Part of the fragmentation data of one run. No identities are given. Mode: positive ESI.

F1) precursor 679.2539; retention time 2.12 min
263.0131|2
337.0263|4
337.1066|55
338.1138|10
364.0919|2
365.1339|100
366.0729|2
366.1367|20
367.1456|3
368.1539|2

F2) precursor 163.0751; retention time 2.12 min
105.0339|81
106.0416|20
163.0724|100

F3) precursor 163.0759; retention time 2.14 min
105.0327|18
135.0829|10
141.9774|2
151.1233|6
163.0729|100

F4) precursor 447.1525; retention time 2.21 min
85.0313|28
103.0388|26
127.0424|62
145.0471|45
163.0596|25
169.0096|21
177.0581|30
187.0533|32
188.0507|23
207.0659|86
231.0652|48
233.0826|35
234.0885|23
238.0754|29
238.1090|21
247.0827|66
249.0447|35
249.0770|100
250.0736|37
261.0946|26
261.1195|41
267.0847|30
275.0710|21
289.0990|38
299.1708|22
301.1229|23
411.1082|22
445.2244|32

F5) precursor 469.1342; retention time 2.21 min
209.0875|9
225.0040|6
228.0780|7
233.0837|25
234.0608|7
238.9767|6
249.0632|7
250.9861|7
251.0822|6
251.1264|28
252.1285|16
253.0991|8
253.1519|7
257.0857|7
259.0665|6
261.1029|29
262.1116|15
281.0868|8
282.0602|6
297.0675|7
329.0668|9
337.1063|10
359.0623|7
367.0531|6
407.1448|10
419.1164|7
466.2081|6
469.1358|100

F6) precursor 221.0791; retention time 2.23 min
95.0844|3
99.0406|3
147.0464|3
169.1156|3
185.0786|4
185.1177|3
201.1006|2
205.0853|2
221.0776|100

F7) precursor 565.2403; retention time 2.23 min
105.0214|6
215.0584|8
223.0925|6
246.0046|6
249.0580|12
249.0836|12
250.0967|6
251.0005|9
251.1245|100
252.1329|20
253.1254|6
277.1101|7
281.1252|6
295.0061|7
295.1191|6
301.1026|5
306.0021|6
307.1070|7
315.0237|7
337.0201|6
337.1044|41
352.1330|5
365.1353|72
366.1300|10
366.1523|11
381.1143|6
401.1402|9
503.1612|7

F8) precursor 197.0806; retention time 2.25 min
95.0216|6
95.0354|7
95.0505|4
95.0878|6
97.0388|5
97.0673|9
105.0283|5
107.0879|6
123.0870|8
125.0627|16
125.0926|5
126.0687|4
137.0945|6
138.0820|4
139.0502|4
151.0100|8
151.0410|8
152.0481|9
153.0861|11
163.0728|15
165.0306|4
179.0283|6
179.0715|34
180.1073|10
181.0828|58
181.1246|5
182.0425|10
197.0771|100

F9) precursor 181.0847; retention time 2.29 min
95.0916|25
98.9722|22
108.0371|26
109.0644|38
111.0774|29
159.9722|23
163.0088|27
163.0523|19
163.0786|100
164.0606|47

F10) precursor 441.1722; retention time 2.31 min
99.0826|6
105.0354|5
153.0541|8
169.0506|5
197.0966|6
204.0766|5
215.1159|5
227.0981|8
229.0706|5
233.0382|12
233.0804|53
237.1147|4
241.0554|5
241.1326|6
249.0783|5
251.1253|28
252.0785|5
259.0844|7
269.0587|5
274.0711|5
287.0826|5
289.0701|7
291.0844|7
293.1361|5
311.0958|5
381.0998|8
439.2214|5
441.1763|100

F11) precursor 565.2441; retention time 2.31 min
167.0726|3
249.0928|2
251.0799|9
251.1257|100
252.1095|8
252.1309|14
303.0921|4
304.0907|2
337.1064|11
338.1157|4
365.1131|2
365.1406|4

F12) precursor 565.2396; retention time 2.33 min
169.0555|4
181.0001|5
193.0231|4
204.0151|5
213.0239|5
222.1119|4
223.1050|4
229.0716|7
235.0434|6
249.1210|6
251.0631|4
251.1247|100
252.1000|7
252.1329|11
255.0777|4
273.0790|6
279.1079|4
303.0905|11
304.0729|7
337.1075|40
338.0750|6
338.1059|6
350.1738|5
357.1989|4
361.1100|4
365.1361|19
366.1495|7
367.1017|7

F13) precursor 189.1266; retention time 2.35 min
105.9383|20
125.1015|12
147.0701|17
147.1199|26
170.0424|12
171.1172|22
173.1142|8
174.1295|15
189.1279|100

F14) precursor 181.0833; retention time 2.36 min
91.0539|6
105.0297|12
109.1090|11
110.0606|8
123.0895|13
134.1072|8
139.0799|14
147.0868|12
159.9526|10
162.0623|15
163.0554|26
165.0925|8
181.0832|100

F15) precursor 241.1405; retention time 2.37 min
99.0484|7
106.0420|7
115.0802|7
117.0921|7
126.0513|14
143.1030|5
163.0645|6
164.0729|9
165.0544|8
167.1073|8
173.0075|5
176.1201|7
186.1011|8
189.0885|6
195.0670|6
195.1671|6
201.1656|5
205.1070|6
219.0644|5
222.0515|5
222.1808|5
223.0822|6
223.1029|6
223.1258|6
225.1127|6
229.2062|5
238.1101|8
241.1445|100

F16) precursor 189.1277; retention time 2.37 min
102.1295|39
111.0336|27
118.0751|27
153.0876|28
171.1277|22
173.1219|40
186.0678|32
189.1246|100

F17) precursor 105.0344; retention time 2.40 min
105.0336|100
105.0658|35

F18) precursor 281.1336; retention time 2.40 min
97.0965|6
147.1162|6
165.0527|6
166.0890|6
175.1157|7
177.1071|11
179.0027|6
181.0847|6
195.1734|11
219.0953|10
223.1863|7
229.1098|6
241.2002|9
243.1253|6
252.0726|8
256.1256|6
258.0804|6
259.0068|11
263.0829|9
263.1059|7
263.1694|6
265.0939|6
265.1199|9
265.2500|13
267.0270|10
279.0938|6
279.2314|7
281.1341|100

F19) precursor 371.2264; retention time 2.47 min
89.0612|59
95.0501|44
98.0339|36
111.0824|34
131.0363|34
133.0862|96
167.0739|46
177.0910|30
177.1213|49
195.0997|82
199.0541|30
203.0369|30
207.0709|30
209.0778|44
211.0845|29
225.0386|30
239.1575|40
240.0482|28
251.1640|28
263.1364|30
269.1151|29
311.0494|29
327.1209|33
337.1862|33
353.1644|30
353.1983|31
369.1416|35
369.1939|100

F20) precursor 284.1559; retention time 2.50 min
125.0937|7
125.1378|10
139.0794|8
157.1208|10
158.9751|8
165.0869|10
169.1282|8
171.8403|9
177.1689|15
181.1591|28
195.0789|9
195.1631|9
209.1863|8
211.0995|9
217.1225|8
239.0591|8
243.2264|8
247.1333|17
248.0918|8
248.2371|9
261.0520|10
265.1404|91
265.2479|17
266.1443|10
266.2494|9
268.0864|7
282.1328|16
284.1554|100

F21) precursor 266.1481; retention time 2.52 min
79.0784|34
105.0657|23
111.0424|18
111.0758|30
119.0864|43
125.0991|23
144.1017|20
147.0475|18
149.0971|18
163.1588|17
165.0867|17
175.0753|56
185.0915|18
187.0839|18
187.1154|21
188.1184|17
189.0574|15
193.0889|23
197.0950|17
207.1096|21
221.1246|19
231.1217|22
231.2094|20
247.0865|21
247.1426|35
247.2415|30
249.1096|100
250.1862|16

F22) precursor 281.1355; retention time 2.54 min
83.0929|4
111.0424|5
135.1102|6
136.0351|4
149.1146|4
153.1250|4
157.0903|4
160.9864|3
179.0822|4
179.1049|3
180.0432|4
181.0596|4
204.0386|5
217.1023|4
217.1256|3
225.0982|4
227.0568|3
245.2429|3
247.2116|4
262.1296|3
263.1154|3
263.1467|3
265.0968|4
265.1386|15
265.2254|5
279.1032|6
279.1242|8
281.1374|100

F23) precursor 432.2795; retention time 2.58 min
89.0568|4
115.0416|3
123.0657|3
133.0872|19
163.0544|3
177.0986|4
177.1133|5
178.0978|3
178.1271|3
225.0963|3
225.1231|3
233.0277|3
233.0836|10
234.0781|3
265.1667|5
279.1065|3
280.0803|3
283.1721|6
303.0293|4
303.0805|4
309.1584|3
371.2097|3
397.1246|3
397.2406|3
415.2529|100
416.2579|25
430.2109|3
432.2750|62

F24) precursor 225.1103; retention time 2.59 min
94.0680|4
95.0516|5
98.9978|4
99.0243|4
101.0595|4
107.0862|5
109.0682|4
109.0958|3
113.0629|5
123.0793|3
129.0542|4
141.0865|4
143.1067|4
145.0800|5
149.0886|4
161.0996|6
161.1321|3
164.0716|4
167.0708|7
167.0894|5
176.9758|4
179.1471|4
191.1070|3
194.0513|4
200.9451|4
206.0728|3
207.1317|13
225.1101|100

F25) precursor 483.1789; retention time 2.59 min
103.0441|43
137.0577|80
151.0339|43
178.7822|44
179.0770|64
204.9866|42
221.0531|45
225.0984|55
233.0637|73
239.0708|50
240.0921|52
265.0830|78
265.1382|87
267.1634|58
271.0918|48
281.1159|49
282.1004|42
284.1540|55
285.1166|44
297.1119|59
307.0657|42
309.1057|41
309.1542|43
315.1288|100
317.1028|45
335.1066|45
464.1388|42
481.1888|56

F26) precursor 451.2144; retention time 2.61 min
105.0325|11
151.0412|11
161.0971|9
175.0300|12
194.0119|9
217.0761|9
219.0646|10
239.1262|13
240.1182|14
241.1037|12
247.0966|14
271.1090|11
291.0901|11
292.2336|9
293.0594|10
295.1449|11
296.0742|11
305.0675|10
307.1396|11
309.1760|11
333.1840|12
393.2085|20
419.1430|10
421.1801|13
435.2288|10
448.9615|9
449.1912|32
451.2144|100

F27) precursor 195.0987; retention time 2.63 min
89.0593|10
97.9650|13
100.9773|7
120.0434|13
134.1031|10
149.0585|11
153.0565|12
168.0699|11
177.0142|7
177.0960|7
177.1273|9
179.0298|12
195.0963|100

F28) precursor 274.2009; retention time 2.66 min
99.0440|5
111.0464|7
113.0592|5
123.0483|6
126.0545|6
144.0591|5
156.0782|7
167.0706|5
173.0511|6
181.0160|5
183.0534|7
183.0911|5
193.0228|5
195.1073|6
196.0928|6
203.0758|7
215.0863|7
215.1293|37
216.1301|11
223.1094|5
226.9770|7
227.1665|5
230.9469|7
241.1441|6
249.0634|13
257.0730|5
257.1449|7
274.2026|100

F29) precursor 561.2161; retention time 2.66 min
163.0770|6
167.0705|10
182.0512|6
185.0815|6
199.0741|6
209.0670|6
213.0432|7
229.0567|5
231.0580|13
249.0629|32
251.0996|5
268.0515|5
277.0482|7
319.0639|5
336.1177|8
337.1075|36
339.2622|5
343.1063|5
365.1348|8
385.1555|18
386.1604|5
387.0511|8
387.1326|100
388.0961|8
388.1403|18
389.1292|7
405.0866|5
559.2416|6

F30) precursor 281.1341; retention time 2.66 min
91.0550|5
95.0728|4
99.0839|5
106.0369|6
127.1488|4
132.9803|7
137.0733|5
137.1304|9
143.0748|6
171.1187|4
194.0739|4
195.0280|9
197.1405|4
211.0672|9
223.0685|4
227.2131|7
228.9863|6
231.0259|5
231.0555|5
241.2184|5
247.2286|4
249.0539|9
264.1315|6
265.1248|13
265.2417|15
267.0798|6
279.1255|11
281.1357|100

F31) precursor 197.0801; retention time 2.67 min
97.0683|5
105.0238|10
108.9926|8
123.1196|6
133.1010|8
137.0927|6
151.1041|7
153.0893|7
154.1168|5
160.0838|5
166.0533|8
172.9650|7
175.0253|7
178.0533|6
179.0733|2
179.1034|7
180.1407|7
189.0802|4
197.0780|100

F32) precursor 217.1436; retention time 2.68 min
79.0518|7
84.0557|7
97.9943|10
105.0230|11
105.0358|14
121.1031|11
125.0914|9
133.0603|10
157.0440|7
157.0971|12
159.1192|8
162.0999|7
163.0656|5
163.1058|12
181.0573|5
189.0993|11
193.0795|11
197.0093|12
199.0608|7
199.1306|8
201.1082|16
209.0290|5
215.0113|6
215.0624|7
217.1429|100

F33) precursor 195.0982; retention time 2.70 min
99.0468|8
109.0951|9
133.0874|7
149.0941|6
150.0556|2
150.1032|7
163.0589|9
163.0866|8
169.0643|10
172.8455|4
177.1258|7
179.0955|6
195.0996|100

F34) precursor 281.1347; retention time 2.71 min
85.1027|5
99.1075|4
125.1289|4
135.0823|5
139.1158|5
147.0853|5
153.0926|5
161.0935|5
181.0578|3
183.0811|4
193.0788|4
197.0820|8
199.1701|5
203.0645|3
205.0647|6
207.0609|4
217.1054|3
235.0683|3
247.2425|3
263.1037|3
263.1296|7
264.1297|4
265.1246|6
265.1502|5
265.1806|4
279.1153|3
279.1893|6
281.1356|100

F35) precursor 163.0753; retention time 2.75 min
98.9677|9
101.0567|10
102.0606|11
105.0150|11
105.0356|56
105.0686|8
106.0359|10
129.0629|11
130.0558|11
135.1109|8
144.1106|9
163.0727|100

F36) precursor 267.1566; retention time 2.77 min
95.0518|2
97.1020|2
122.0786|2
129.0938|3
131.0877|2
143.0919|3
153.0172|2
155.1103|2
159.0715|2
160.0924|2
161.0888|3
180.9820|2
183.0959|2
188.0646|2
209.1173|2
218.0858|3
231.1175|4
231.1404|4
233.1557|3
233.1920|2
244.9843|3
247.0910|2
249.0733|3
249.1127|42
250.1165|7
251.1064|3
265.1477|7
267.1553|100

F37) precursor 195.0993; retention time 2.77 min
81.0346|6
105.0359|4
123.0497|7
133.0877|5
145.0182|5
146.0299|8
149.0876|7
164.1001|7
177.0638|10
179.1028|5
195.0992|100

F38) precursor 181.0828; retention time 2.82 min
93.0668|9
95.0212|9
97.1045|7
99.0387|3
105.0344|8
106.0369|7
121.0881|20
121.0993|27
155.0975|9
159.9581|10
165.0948|15
167.0195|9
173.0135|5
179.0390|11
181.0860|100

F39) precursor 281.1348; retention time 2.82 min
85.0654|6
123.0812|7
129.0935|5
135.1159|6
141.1220|5
157.0819|5
163.0837|5
167.1398|7
174.0662|5
181.1521|7
193.1644|5
207.1050|6
219.1433|5
222.0551|7
227.1451|10
247.1176|7
247.1383|6
261.2383|6
263.1208|6
263.1414|7
265.1037|6
265.1458|31
265.2645|12
268.1378|5
279.1227|10
279.1673|5
279.2354|7
281.1318|100

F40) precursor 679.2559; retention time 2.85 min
137.0455|3
153.0715|3
249.1064|9
267.1262|4
289.0673|2
309.1322|5
315.1913|3
329.1450|3
331.1231|3
335.1309|3
337.1040|67
338.1072|15
339.1068|3
365.1355|100
366.1382|16
367.1478|8
367.2137|3
379.1853|3
381.1595|3
383.2021|3
435.6529|4
439.1991|4
445.2126|3
449.2088|3
453.2455|3
467.1331|3
538.6118|3
572.1841|3

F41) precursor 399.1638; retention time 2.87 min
107.0672|6
149.0386|13
171.0444|6
173.0578|6
173.0813|5
181.0484|6
182.0810|9
183.0599|5
195.1041|6
201.0912|12
219.1041|25
233.1139|41
234.1230|10
239.1665|8
248.2206|6
251.0618|8
251.1279|100
252.1109|7
252.1324|8
253.1023|6
267.0533|6
301.1337|6
323.1019|6
339.0565|7
375.0921|6
381.1947|8
383.2175|6
397.2267|14

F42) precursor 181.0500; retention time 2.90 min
106.0735|7
117.0704|6
136.0514|6
136.1190|7
157.9766|9
159.9727|1
163.0770|11
163.1363|14
165.0898|7
165.9083|3
175.0267|7
177.9825|6
181.0522|100

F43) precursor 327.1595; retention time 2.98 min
84.0781|19
107.0669|19
131.0568|20
133.0662|39
137.0591|100
151.0737|25
153.0878|16
163.0743|88
163.1278|18
169.1061|18
175.0715|27
181.0495|24
185.0945|17
185.1087|18
192.1352|20
209.1584|17
231.0923|19
268.0747|16
273.1832|18
283.1303|32
285.2820|17
295.0609|17
295.1322|64
296.1403|22
301.1342|22
309.2109|29
325.1572|40
325.1990|79

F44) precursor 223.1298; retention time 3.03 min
109.0698|7
111.0818|5
148.1251|5
149.0930|4
153.0991|3
159.0944|3
159.9611|3
162.0609|4
163.0042|3
165.0804|3
165.0987|2
169.1005|4
177.0994|8
188.0417|4
205.0840|7
205.1274|13
206.0129|3
207.1331|13
209.0449|5
215.0206|5
223.1287|100

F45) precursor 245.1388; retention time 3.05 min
97.0936|42
99.0747|32
101.0600|45
108.0907|30
109.0651|24
130.1102|31
139.0964|43
141.0729|42
171.0963|35
173.1127|29
179.0570|46
185.0933|28
187.0525|37
189.1161|50
193.0864|25
193.1218|24
198.1678|30
198.1870|71
199.1888|48
208.1382|31
209.1516|24
210.1257|26
218.0882|28
227.1203|100
229.0776|35
229.1359|23
239.0913|28
243.1678|29

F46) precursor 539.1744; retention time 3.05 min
181.0429|6
181.0869|3
185.0406|4
223.1284|3
255.1233|3
265.1400|3
267.1562|8
281.0708|3
281.1423|3
283.0819|5
296.1524|4
310.1713|3
321.1376|4
329.0842|7
337.0494|3
337.1046|15
337.1859|3
341.0995|3
347.1617|3
365.1151|4
365.1435|5
395.1165|4
437.0855|3
439.2467|3
470.2394|4
477.1663|5
480.2041|3
539.1738|100

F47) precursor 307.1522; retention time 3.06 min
85.0281|3
97.0240|2
115.0038|2
149.0639|3
161.0993|2
166.0885|2
170.9826|3
171.1069|2
177.0461|2
179.0690|2
205.0913|2
216.0203|2
220.1497|2
221.0652|2
232.1806|3
237.0275|2
253.1052|2
263.0106|2
272.2139|2
277.0653|2
284.0506|2
287.1161|2
289.0718|2
291.1525|2
301.0876|2
305.1330|3
305.2540|2
307.1515|100

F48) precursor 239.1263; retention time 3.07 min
82.0552|5
85.1031|11
99.0519|5
105.0362|18
106.0380|5
117.0942|32
158.1008|6
161.1369|4
163.0775|100
164.0780|18
167.0826|2
177.0462|5
177.0919|3
178.1222|10
191.1313|5
192.0892|3
193.1251|9
203.1216|6
205.1066|6
209.0782|6
221.0988|4
221.1588|7
223.1324|5

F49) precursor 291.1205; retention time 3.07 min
88.1152|3
101.0999|4
107.0678|3
115.0778|3
133.0624|4
140.0768|3
149.0644|3
157.0901|6
174.0973|3
179.1045|4
183.1008|3
197.1254|5
210.1328|2
216.1238|2
223.1209|2
224.1115|4
229.1326|3
237.1148|2
239.1581|3
248.1577|3
249.0798|3
249.1049|4
254.0980|3
255.1638|2
257.1346|4
263.1451|3
277.1126|2
291.1208|100

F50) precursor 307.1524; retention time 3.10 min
85.0653|1
119.0821|2
137.0586|1
147.0760|1
149.1376|1
165.0479|2
169.0525|1
177.1206|1
187.1096|2
189.1218|1
192.0795|1
209.1617|1
215.1294|1
221.1086|1
245.0423|1
252.1590|1
257.2783|2
261.1953|1
273.1439|1
288.8408|2
289.1477|4
289.2014|1
291.0921|1
291.1739|1
304.9734|1
305.0852|4
305.1284|12
307.1514|100

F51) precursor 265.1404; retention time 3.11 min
101.0618|1
119.0770|1
127.1159|1
135.0659|1
143.0760|1
161.0486|1
161.1008|2
167.1003|2
183.0978|1
187.0787|1
189.1248|1
190.0682|2
191.0994|1
205.0761|1
206.0835|1
207.0616|2
209.0909|2
209.1219|7
220.1349|1
221.1599|1
231.1249|1
246.1015|1
247.1622|1
247.2066|1
248.1164|1
249.0874|1
249.1423|4
265.1396|100

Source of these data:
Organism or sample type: Homo sapiens
Instrument: maXis
Clinical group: deceased
Extract: 80% methanol
Method: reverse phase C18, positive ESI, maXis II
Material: skin swab
Treatment: decomposition of donor body outdoors
Study: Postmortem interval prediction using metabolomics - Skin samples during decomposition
